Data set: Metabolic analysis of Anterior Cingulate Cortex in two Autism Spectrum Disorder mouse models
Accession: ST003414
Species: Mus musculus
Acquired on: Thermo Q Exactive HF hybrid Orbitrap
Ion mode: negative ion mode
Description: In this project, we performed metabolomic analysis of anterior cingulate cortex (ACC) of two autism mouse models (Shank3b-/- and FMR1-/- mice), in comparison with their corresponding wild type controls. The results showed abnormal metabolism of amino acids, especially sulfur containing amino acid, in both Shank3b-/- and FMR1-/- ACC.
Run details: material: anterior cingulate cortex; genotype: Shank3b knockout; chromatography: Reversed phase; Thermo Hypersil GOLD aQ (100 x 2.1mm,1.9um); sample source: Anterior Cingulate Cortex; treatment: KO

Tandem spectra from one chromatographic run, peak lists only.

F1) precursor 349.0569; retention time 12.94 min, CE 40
vs (above 60% of base peak):
304.9095
s (25-60%):
138.0886,91.1613,86.1296,78.1899,53.9651

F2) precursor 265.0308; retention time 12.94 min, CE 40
vs (above 60% of base peak):
133.0096
s (25-60%):
265.0323
m (5-25%):
247.0226,221.0243,142.9255,132.0133,131.0143,129.9102
w (below 5%):
74.8930

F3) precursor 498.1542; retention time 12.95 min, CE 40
vs (above 60% of base peak):
456.1429
s (25-60%):
245.0200,142.9243,119.1436,73.0812

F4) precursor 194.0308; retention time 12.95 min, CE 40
vs (above 60% of base peak):
160.9710,123.7778,69.5713,68.4592,65.5494,59.0141

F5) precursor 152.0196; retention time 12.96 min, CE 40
vs (above 60% of base peak):
132.0132
s (25-60%):
133.0095
m (5-25%):
152.0194,68.4895,59.2858,55.7922

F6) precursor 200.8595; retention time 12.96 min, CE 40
vs (above 60% of base peak):
200.8597,99.9261
w (below 5%):
100.9263,59.0141

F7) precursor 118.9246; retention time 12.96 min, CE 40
vs (above 60% of base peak):
118.9246
w (below 5%):
101.9307,101.9243,99.9259

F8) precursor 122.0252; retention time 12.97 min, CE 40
vs (above 60% of base peak):
122.0249,94.0304
s (25-60%):
66.0350
m (5-25%):
94.8710

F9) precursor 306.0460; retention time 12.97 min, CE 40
vs (above 60% of base peak):
288.0356,175.0209,174.0246
s (25-60%):
131.0139
m (5-25%):
306.0449,262.0399,244.0280,207.7652,130.0172

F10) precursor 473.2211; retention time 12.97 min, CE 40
vs (above 60% of base peak):
353.1169,165.8793,96.1185,59.0140

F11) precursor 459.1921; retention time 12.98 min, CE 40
vs (above 60% of base peak):
302.2829,154.9473
s (25-60%):
146.9569,140.0014,66.0410

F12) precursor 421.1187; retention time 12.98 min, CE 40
vs (above 60% of base peak):
421.1163
s (25-60%):
341.6475,103.0214

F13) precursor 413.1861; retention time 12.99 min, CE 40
vs (above 60% of base peak):
168.9636
m (5-25%):
413.1853,154.9480,116.6034,113.2859,99.5749,93.6229,88.6018,74.6625,60.3137,52.3519

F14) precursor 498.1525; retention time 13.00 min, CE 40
vs (above 60% of base peak):
456.1415,438.1353,212.2046,116.0584

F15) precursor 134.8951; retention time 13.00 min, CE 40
vs (above 60% of base peak):
134.8950
m (5-25%):
99.9262
w (below 5%):
117.9194

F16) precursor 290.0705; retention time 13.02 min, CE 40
vs (above 60% of base peak):
145.0294,130.0181
s (25-60%):
230.0971

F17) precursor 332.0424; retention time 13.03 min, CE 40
vs (above 60% of base peak):
332.0405,142.9248
s (25-60%):
314.0342,265.8936,143.9254,141.9291
m (5-25%):
300.0590,288.0361

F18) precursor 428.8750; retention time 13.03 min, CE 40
vs (above 60% of base peak):
366.7117,232.1039,140.0085,87.9128

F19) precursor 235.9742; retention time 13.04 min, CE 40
vs (above 60% of base peak):
59.0140
m (5-25%):
235.9743,191.9843
w (below 5%):
208.9511,60.0174

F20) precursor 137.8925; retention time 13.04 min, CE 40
vs (above 60% of base peak):
137.8920
m (5-25%):
114.8711,110.1156

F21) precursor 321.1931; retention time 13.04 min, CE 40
vs (above 60% of base peak):
321.1927
s (25-60%):
303.1822,76.9703
m (5-25%):
305.1616,287.1519,150.9893,94.9809
w (below 5%):
304.1844,303.1408,302.2992,161.0107,152.9684,149.0100,141.9285,136.9736,134.9940,93.0015,74.9909

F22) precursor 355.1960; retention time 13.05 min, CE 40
vs (above 60% of base peak):
355.1962
s (25-60%):
183.0124
w (below 5%):
258.7193,251.6540,248.3217,55.5079

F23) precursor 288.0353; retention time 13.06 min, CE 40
vs (above 60% of base peak):
288.0357
m (5-25%):
200.1093,142.9255,60.0146

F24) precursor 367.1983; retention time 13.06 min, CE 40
vs (above 60% of base peak):
292.3895,99.0396,88.6554,59.6240,54.2590,51.4790

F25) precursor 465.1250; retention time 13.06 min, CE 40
vs (above 60% of base peak):
465.1281
s (25-60%):
231.0763,90.1175,80.1151,58.0852

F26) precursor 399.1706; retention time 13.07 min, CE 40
vs (above 60% of base peak):
154.9479
m (5-25%):
399.1712,172.9585
w (below 5%):
383.1411,381.1593,302.2825,272.0023,250.2375,196.8047,154.9782

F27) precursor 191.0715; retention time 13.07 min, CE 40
vs (above 60% of base peak):
59.0140
s (25-60%):
159.0456,148.9395
m (5-25%):
101.0150

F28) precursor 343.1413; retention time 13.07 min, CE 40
vs (above 60% of base peak):
343.1399,142.9253
s (25-60%):
177.9033,141.9285
m (5-25%):
230.0049,210.9033,129.8837,115.9202,99.9260,75.9664

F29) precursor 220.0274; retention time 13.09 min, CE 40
vs (above 60% of base peak):
220.0272
m (5-25%):
143.9259,89.0023
w (below 5%):
202.8522,202.0171,176.0200,118.9251,117.9292,100.0627,88.0061,87.0069,79.0128,77.9790,66.9198,66.9156,50.9189

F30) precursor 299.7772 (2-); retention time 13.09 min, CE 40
vs (above 60% of base peak):
199.8518
s (25-60%):
299.7770
m (5-25%):
555.6233,554.1231,447.1252,172.7206,104.2893,104.1251,69.1132,58.1847,57.3260,53.3406,53.1786

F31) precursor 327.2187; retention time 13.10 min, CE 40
vs (above 60% of base peak):
302.2809,283.2298,110.9255
s (25-60%):
269.2961,224.8058,60.9207,54.9217

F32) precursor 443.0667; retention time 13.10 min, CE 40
vs (above 60% of base peak):
399.9626,301.8109,299.0526,154.0327

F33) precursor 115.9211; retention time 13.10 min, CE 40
vs (above 60% of base peak):
115.9209
s (25-60%):
99.9260
w (below 5%):
100.9262

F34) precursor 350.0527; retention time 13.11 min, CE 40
vs (above 60% of base peak):
332.0371,219.0268,218.0308,195.0434

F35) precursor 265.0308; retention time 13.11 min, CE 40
vs (above 60% of base peak):
133.0095
m (5-25%):
265.0328,247.0203,221.0239,142.9254,131.0140

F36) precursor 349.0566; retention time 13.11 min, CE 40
vs (above 60% of base peak):
80.9653
m (5-25%):
331.0418,218.1624,218.0319,193.2199,175.0893,142.9247,116.9901,97.1156

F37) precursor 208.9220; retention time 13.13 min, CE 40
vs (above 60% of base peak):
178.9113
m (5-25%):
106.9640,59.0139

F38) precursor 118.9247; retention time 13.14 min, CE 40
vs (above 60% of base peak):
118.9246
w (below 5%):
101.9243,99.9261,80.9645,76.9099,61.0266,54.0017

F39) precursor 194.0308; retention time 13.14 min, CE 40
vs (above 60% of base peak):
176.1801,130.0180,106.0165,59.0139

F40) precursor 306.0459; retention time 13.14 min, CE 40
vs (above 60% of base peak):
288.0356,175.0210,174.0244
s (25-60%):
306.0464,130.0176
m (5-25%):
262.0386,233.7466,131.0141,96.9497,67.8976

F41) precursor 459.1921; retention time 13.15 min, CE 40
vs (above 60% of base peak):
154.9482
s (25-60%):
431.9056,302.2805,212.9958,136.0242,77.9740,66.0374

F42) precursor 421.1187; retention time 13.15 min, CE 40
vs (above 60% of base peak):
421.1180
s (25-60%):
302.2943
m (5-25%):
335.9452,251.9225,236.8638

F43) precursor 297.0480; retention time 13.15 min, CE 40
vs (above 60% of base peak):
297.0477,149.0098
s (25-60%):
264.9855
m (5-25%):
281.0176,116.9291

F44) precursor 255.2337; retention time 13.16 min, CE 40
vs (above 60% of base peak):
255.2337
w (below 5%):
81.9125

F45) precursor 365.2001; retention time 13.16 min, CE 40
vs (above 60% of base peak):
302.2821,120.9774
s (25-60%):
362.0807,219.8244,142.9249,141.9293,60.8945

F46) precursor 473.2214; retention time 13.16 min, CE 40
vs (above 60% of base peak):
365.8088,85.1023,83.9921,73.0799,59.0140

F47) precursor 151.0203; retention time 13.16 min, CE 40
vs (above 60% of base peak):
131.0143
m (5-25%):
151.0215,138.8694,136.0168,132.0135,85.0267

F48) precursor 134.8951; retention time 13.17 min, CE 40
vs (above 60% of base peak):
134.8950
m (5-25%):
99.9262
w (below 5%):
117.9193

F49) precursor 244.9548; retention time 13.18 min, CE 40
vs (above 60% of base peak):
142.9253
s (25-60%):
244.9554
m (5-25%):
143.9257
w (below 5%):
226.8567,197.9332,144.1217,142.9521,105.1209,101.1405,74.0709

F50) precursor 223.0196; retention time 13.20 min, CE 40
vs (above 60% of base peak):
223.0224
m (5-25%):
179.0127,174.2242,79.9794

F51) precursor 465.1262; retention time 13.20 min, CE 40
vs (above 60% of base peak):
465.1234
s (25-60%):
271.2726,135.7285,117.5132,115.8064,78.6658,77.9268,67.6255

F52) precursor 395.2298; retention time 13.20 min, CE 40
vs (above 60% of base peak):
59.0140
m (5-25%):
335.2104,151.7439,122.9025,105.6470,65.2348,55.5020,54.8409

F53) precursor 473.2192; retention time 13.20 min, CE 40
vs (above 60% of base peak):
211.1061,62.3497,57.5237

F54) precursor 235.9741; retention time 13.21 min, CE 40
vs (above 60% of base peak):
59.0140
m (5-25%):
191.9844
w (below 5%):
235.9741,208.9509,60.0174

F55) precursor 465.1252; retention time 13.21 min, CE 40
vs (above 60% of base peak):
420.4359,195.5305,151.6957,148.3059,135.4500,117.5654,116.9292,99.0982,91.3805,53.6185

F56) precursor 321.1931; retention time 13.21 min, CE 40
vs (above 60% of base peak):
321.1929
s (25-60%):
303.1823,76.9703
m (5-25%):
305.1619,287.1514,150.9893,94.9809
w (below 5%):
304.1848,303.2230,303.1412,288.1520,161.0097,152.9687,149.0096,136.9737,134.9946,93.0014,74.9910

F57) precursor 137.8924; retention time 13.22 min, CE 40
vs (above 60% of base peak):
137.8925
m (5-25%):
91.4911

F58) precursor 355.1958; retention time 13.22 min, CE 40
vs (above 60% of base peak):
355.1962
s (25-60%):
183.0126
m (5-25%):
302.2837
w (below 5%):
149.1350,145.9012,85.0971

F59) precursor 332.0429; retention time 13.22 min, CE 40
vs (above 60% of base peak):
314.0310,142.9251
s (25-60%):
332.0419,201.9232

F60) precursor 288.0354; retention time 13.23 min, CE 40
vs (above 60% of base peak):
288.0359
m (5-25%):
273.6718,175.2882,174.0162,142.9250,115.7166,101.1427,97.7478,82.3363,51.6109
